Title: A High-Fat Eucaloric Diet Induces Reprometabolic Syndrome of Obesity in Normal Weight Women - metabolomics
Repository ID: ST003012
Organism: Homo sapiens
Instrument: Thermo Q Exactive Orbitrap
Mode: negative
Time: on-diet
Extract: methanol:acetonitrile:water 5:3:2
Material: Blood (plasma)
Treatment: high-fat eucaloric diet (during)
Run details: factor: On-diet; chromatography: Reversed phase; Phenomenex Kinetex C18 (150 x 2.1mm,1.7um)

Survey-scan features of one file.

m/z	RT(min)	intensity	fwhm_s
188.947	0.48	1.0e5	1
243.990	0.48	1.0e5	1
88.039	0.48	9.8e4	1
346.008	0.48	5.7e4	1
215.023	0.48	4.5e4	1
687.026	0.49	3.2e5	2
678.540	0.49	2.4e5	2
214.025	0.49	2.1e5	3
262.009	0.49	1.9e5	3
229.984	0.49	1.9e5	3
86.751	0.49	1.5e5	3
689.024	0.49	1.1e5	2
231.980	0.49	1.0e5	1
255.018	0.49	1.0e5	1
217.003	0.49	1.5e5	1
328.023	0.49	1.2e5	3
202.987	0.50	2.3e5	1
216.021	0.50	1.1e5	3
305.999	0.50	9.2e4	2
668.055	0.50	4.2e5	2
171.000	0.50	4.1e5	2
299.020	0.50	3.7e5	3
273.073	0.50	3.4e5	3
375.036	0.50	1.5e5	2
257.008	0.50	1.2e5	3
337.021	0.50	1.1e5	2
73.230	0.50	9.3e4	2
211.987	0.51	4.2e5	2
271.025	0.51	4.0e5	2
163.003	0.51	2.6e5	2
345.025	0.51	2.3e5	3
669.055	0.51	2.3e5	3
305.063	0.51	2.2e5	2
140.002	0.51	2.2e5	2
254.994	0.51	2.1e5	2
186.979	0.51	2.1e5	2
212.959	0.51	2.1e5	3
680.040	0.51	2.0e5	4
169.977	0.51	2.0e5	3
82.258	0.51	1.8e5	3
969.131	0.51	1.8e5	3
361.020	0.51	1.8e5	3
97.967	0.51	1.8e5	2
177.992	0.51	1.6e5	3
283.026	0.51	1.6e5	3
229.046	0.51	1.4e5	3
228.991	0.51	1.4e5	3
87.031	0.51	1.3e5	3
257.022	0.51	1.2e5	3
115.063	0.51	1.1e5	2
125.986	0.51	1.1e5	2
170.069	0.51	1.0e5	3
240.043	0.51	9.6e4	2
649.046	0.51	9.6e4	2
330.095	0.51	4.0e5	2
405.028	0.51	3.7e5	1
641.090	0.51	3.6e5	2
353.996	0.51	3.5e5	4
951.159	0.51	3.4e5	2
444.970	0.51	3.4e5	1
356.993	0.51	3.2e5	4
311.020	0.51	2.7e5	3
256.001	0.51	2.7e5	2
321.042	0.51	2.5e5	2
268.055	0.51	2.3e5	2
663.061	0.51	2.1e5	3
446.967	0.51	2.1e5	3
130.050	0.51	2.0e5	2
681.035	0.51	1.9e5	4
129.066	0.51	1.8e5	3
107.029	0.51	1.7e5	2
263.010	0.51	1.5e5	4
247.057	0.51	1.4e5	3
913.210	0.51	1.4e5	1
332.028	0.51	1.2e5	3
73.231	0.51	1.2e5	2
183.993	0.51	1.2e5	3
462.068	0.51	1.1e5	3
323.001	0.51	1.0e5	2
75.228	0.51	9.0e4	3
213.051	0.51	8.9e4	3
141.066	0.52	4.0e5	7
605.144	0.52	4.0e5	2
354.994	0.52	3.7e5	4
231.062	0.52	2.8e5	5
411.020	0.52	2.7e5	2
102.018	0.52	2.3e5	7
97.958	0.52	2.2e5	2
207.014	0.52	2.2e5	3
719.092	0.52	2.1e5	2
387.036	0.52	2.0e5	2
96.008	0.52	1.9e5	3
131.001	0.52	1.9e5	5
134.035	0.52	1.8e5	1
362.999	0.52	1.5e5	4
88.003	0.52	1.5e5	3
563.116	0.52	1.3e5	3
105.073	0.52	1.2e5	2
169.061	0.52	1.1e5	4
651.080	0.52	1.0e5	2
254.982	0.52	1.0e5	4
111.928	0.52	9.3e4	1
129.018	0.52	4.1e5	6
117.018	0.52	3.7e5	4
173.056	0.52	3.1e5	3
176.992	0.52	2.4e5	4
98.963	0.52	2.3e5	3
391.009	0.52	2.0e5	3
137.034	0.52	1.9e5	3
112.039	0.52	1.4e5	4
144.029	0.52	1.3e5	8
352.015	0.53	1.9e5	3
188.023	0.53	5.5e4	3
170.832	0.54	4.2e5	3
378.019	0.54	3.7e5	2
402.954	0.54	2.2e5	3
757.042	0.54	1.9e5	3
194.936	0.54	1.6e5	2
351.977	0.54	1.4e5	5
775.015	0.54	1.3e5	2
229.083	0.54	1.2e5	4
206.860	0.54	1.2e5	2
420.927	0.54	1.2e5	2
741.067	0.54	1.2e5	1
388.973	0.54	9.2e4	2
446.976	0.54	2.6e5	2
176.935	0.54	2.3e5	3
168.835	0.54	2.2e5	4
445.979	0.54	2.1e5	2
772.010	0.54	1.8e5	2
172.829	0.54	1.7e5	3
524.985	0.54	1.6e5	2
335.036	0.54	1.1e5	2
370.980	0.54	9.8e4	2
100.998	0.55	3.2e5	4
174.946	0.55	3.2e5	3
268.871	0.55	1.1e5	2
539.949	0.55	1.0e5	2
710.009	0.55	9.5e4	2
786.975	0.55	8.8e4	4
156.040	0.55	6.6e4	3
368.060	0.55	6.3e4	2
148.863	0.56	3.9e5	3
351.013	0.56	3.7e5	4
208.867	0.56	2.9e5	2
256.016	0.56	2.4e5	3
340.000	0.56	2.3e5	3
98.972	0.56	1.7e5	3
180.859	0.56	1.7e5	4
441.972	0.56	1.7e5	3
138.030	0.56	1.2e5	4
386.989	0.56	9.6e4	2
196.894	0.56	7.1e4	5
153.030	0.56	6.3e4	2
85.999	0.56	4.3e5	3
125.945	0.56	4.2e5	3
274.105	0.56	3.9e5	3
300.005	0.56	3.9e5	4
111.019	0.56	3.4e5	7
299.986	0.56	2.9e5	3
185.950	0.56	2.5e5	3
108.918	0.56	2.4e5	3
152.046	0.56	2.0e5	7
227.985	0.56	2.0e5	3
432.976	0.56	1.9e5	3
190.892	0.56	1.9e5	3
368.985	0.56	1.9e5	3
124.990	0.56	1.8e5	4
149.044	0.56	1.7e5	2
91.965	0.56	1.6e5	2
161.841	0.56	1.5e5	3
159.844	0.56	1.5e5	2
407.990	0.56	1.4e5	3
463.988	0.56	1.4e5	2
116.003	0.56	1.3e5	3
382.486	0.56	1.3e5	2
155.045	0.56	1.2e5	8
490.490	0.56	1.2e5	1
515.992	0.56	1.1e5	2
172.027	0.56	1.1e5	4
487.975	0.56	1.1e5	2
166.061	0.56	9.5e4	5
174.860	0.56	9.2e4	3
110.916	0.56	8.8e4	2
158.846	0.56	8.2e4	2
332.479	0.56	7.9e4	2
169.006	0.56	7.7e4	2
179.860	0.56	7.5e4	2
245.043	0.56	7.1e4	3
458.997	0.56	6.8e4	3
106.013	0.56	6.4e4	3
182.056	0.56	5.8e4	4
354.986	0.57	4.1e5	2
123.948	0.57	3.9e5	3
356.983	0.57	3.9e5	2
342.987	0.57	3.8e5	4
330.482	0.57	3.6e5	2
462.990	0.57	3.5e5	2
147.029	0.57	3.1e5	6
328.485	0.57	3.0e5	2
355.985	0.57	2.9e5	2
164.835	0.57	2.6e5	2
217.083	0.57	2.4e5	5
106.921	0.57	2.3e5	3
409.986	0.57	2.3e5	3
464.986	0.57	2.3e5	2
74.939	0.57	2.3e5	2
305.977	0.57	2.2e5	3
156.924	0.57	2.2e5	3
461.991	0.57	2.1e5	1
129.029	0.57	1.8e5	7
460.993	0.57	1.8e5	3
395.967	0.57	1.7e5	3
209.030	0.57	1.7e5	4
421.481	0.57	1.6e5	2
357.982	0.57	1.6e5	2
415.948	0.57	1.6e5	2
489.491	0.57	1.5e5	2
156.983	0.57	1.5e5	4
193.035	0.57	1.5e5	3
436.487	0.57	1.4e5	1
208.934	0.57	1.3e5	3
434.972	0.57	1.3e5	2
383.485	0.57	1.3e5	2
252.974	0.57	1.3e5	3
417.946	0.57	1.2e5	2
358.980	0.57	1.2e5	2
408.988	0.57	1.1e5	3
177.859	0.57	1.0e5	4
384.484	0.57	1.0e5	2
422.480	0.57	9.1e4	2
184.941	0.57	9.0e4	3
381.487	0.57	8.3e4	2
302.981	0.57	7.3e4	2
222.010	0.57	7.2e4	1
107.984	0.57	6.2e4	3
329.483	0.57	3.3e5	2
84.008	0.57	3.1e5	7
192.889	0.57	1.8e5	2
327.486	0.57	1.3e5	2
171.040	0.57	9.9e4	4
224.007	0.57	9.3e4	2
118.000	0.57	8.2e4	1
466.984	0.57	7.9e4	2
488.493	0.57	7.7e4	2
80.024	0.57	5.3e4	4
182.031	0.58	2.8e5	2
286.026	0.58	2.4e5	2
160.061	0.58	2.3e5	3
290.993	0.58	2.2e5	4
96.921	0.58	1.5e5	3
201.802	0.58	1.5e5	3
168.831	0.58	1.1e5	2
200.931	0.58	1.0e5	3
178.858	0.58	1.0e5	4
198.934	0.58	8.9e4	2
152.001	0.58	8.3e4	3
176.858	0.58	7.4e4	4
122.974	0.58	6.8e4	3
210.931	0.58	6.5e4	3
295.005	0.58	5.8e4	3
191.055	0.58	2.2e5	3
760.952	0.58	1.8e5	3
463.954	0.58	1.6e5	4
369.984	0.58	1.4e5	4
167.996	0.58	1.3e5	4
726.973	0.58	1.1e5	3
762.949	0.58	1.1e5	3
189.040	0.58	1.1e5	2
322.002	0.58	8.0e4	1
97.003	0.58	7.2e4	3
173.842	0.58	6.9e4	1
110.974	0.58	6.8e4	2
154.868	0.59	3.3e5	3
204.994	0.59	3.2e5	1
203.103	0.59	3.1e5	2
157.862	0.59	2.9e5	4
724.975	0.59	2.7e5	3
156.865	0.59	2.2e5	3
181.000	0.59	1.9e5	2
176.836	0.59	1.9e5	2
151.873	0.59	1.5e5	2
112.014	0.59	1.3e5	2
139.025	0.59	1.1e5	3
140.009	0.59	1.0e5	2
437.918	0.59	9.4e4	2
366.985	0.59	9.1e4	1
184.012	0.59	6.4e4	1
158.938	0.59	4.9e4	3
84.019	0.59	4.5e4	3
206.031	0.59	4.2e5	1
199.010	0.59	4.0e5	2
69.008	0.59	3.6e5	3
112.998	0.59	3.5e5	2
201.025	0.59	3.3e5	2
122.035	0.59	3.3e5	8
137.873	0.59	3.2e5	1
195.050	0.59	3.2e5	3
87.019	0.59	3.2e5	2
163.839	0.59	2.8e5	3
124.014	0.59	2.8e5	2
226.976	0.59	2.8e5	4
165.837	0.59	2.7e5	2
107.024	0.59	2.5e5	8
264.998	0.59	2.4e5	1
403.951	0.59	2.1e5	2
130.050	0.59	2.1e5	2
688.997	0.59	2.0e5	4
139.870	0.59	1.8e5	1
165.040	0.59	1.5e5	3
96.019	0.59	1.5e5	2
349.006	0.59	1.4e5	2
139.001	0.59	1.4e5	1
335.982	0.59	1.2e5	2
217.003	0.59	1.2e5	1
141.029	0.59	1.1e5	8
90.018	0.59	1.1e5	3
169.863	0.59	1.0e5	1
110.023	0.59	9.9e4	4
112.039	0.59	9.2e4	2
118.040	0.59	8.7e4	3
343.047	0.59	8.2e4	2
130.040	0.59	7.9e4	5
443.921	0.59	7.6e4	2
150.886	0.59	7.1e4	2
318.015	0.59	6.8e4	3
176.981	0.59	6.7e4	2
298.034	0.59	6.5e4	2
441.925	0.59	5.9e4	2
127.039	0.59	5.8e4	2
189.087	0.59	5.5e4	2
118.013	0.59	5.2e4	2
76.003	0.59	4.0e4	2
127.000	0.60	3.6e5	1
150.889	0.60	3.4e5	2
187.009	0.60	3.2e5	1
73.028	0.60	3.2e5	3
137.891	0.60	3.1e5	1
125.034	0.60	3.1e5	8
98.965	0.60	3.0e5	2
112.984	0.60	3.0e5	1
260.024	0.60	2.7e5	1
254.990	0.60	2.7e5	1
105.018	0.60	2.7e5	2
99.924	0.60	2.4e5	2
146.982	0.60	2.1e5	1
234.976	0.60	2.1e5	1
165.004	0.60	1.9e5	1
76.987	0.60	1.7e5	5
181.036	0.60	1.7e5	1
148.051	0.60	1.7e5	7
128.045	0.60	1.6e5	2
172.946	0.60	1.5e5	1
172.993	0.60	1.5e5	1
198.028	0.60	1.4e5	1
100.003	0.60	1.4e5	9
118.898	0.60	1.4e5	1
143.045	0.60	1.3e5	3
213.879	0.60	1.2e5	1
142.050	0.60	1.1e5	2
127.014	0.60	9.8e4	4
138.889	0.60	9.6e4	1
143.070	0.60	9.4e4	7
215.936	0.60	8.7e4	1
235.974	0.60	8.1e4	1
150.066	0.60	7.5e4	2
132.056	0.60	7.0e4	3
138.066	0.60	6.3e4	1
134.046	0.60	6.0e4	2
126.018	0.60	5.8e4	3
65.997	0.60	5.7e4	2
126.055	0.60	5.3e4	1
177.033	0.60	3.0e5	1
144.011	0.60	1.2e5	1
84.989	0.60	7.4e4	2
131.070	0.61	2.3e5	2
260.999	0.61	1.8e5	2
194.905	0.61	1.7e5	3
181.050	0.61	1.6e5	1
172.957	0.62	3.4e5	2
321.966	0.62	3.2e5	3
383.967	0.62	1.3e5	6
244.998	0.62	1.1e5	2
161.893	0.62	8.3e4	50
150.022	0.62	6.1e4	2
526.014	0.62	5.4e4	2
276.988	0.62	3.9e4	2
154.946	0.62	3.8e4	2
630.992	0.62	3.8e4	2
151.984	0.62	3.7e4	2
347.014	0.62	2.6e4	2
121.028	0.62	3.1e5	5
274.141	0.62	3.9e4	2
205.017	0.63	1.1e5	2
181.965	0.63	1.1e5	1
411.004	0.63	1.1e5	1
253.032	0.63	3.9e4	2
493.073	0.63	3.2e4	2
203.020	0.64	3.4e5	2
243.039	0.64	2.0e5	2
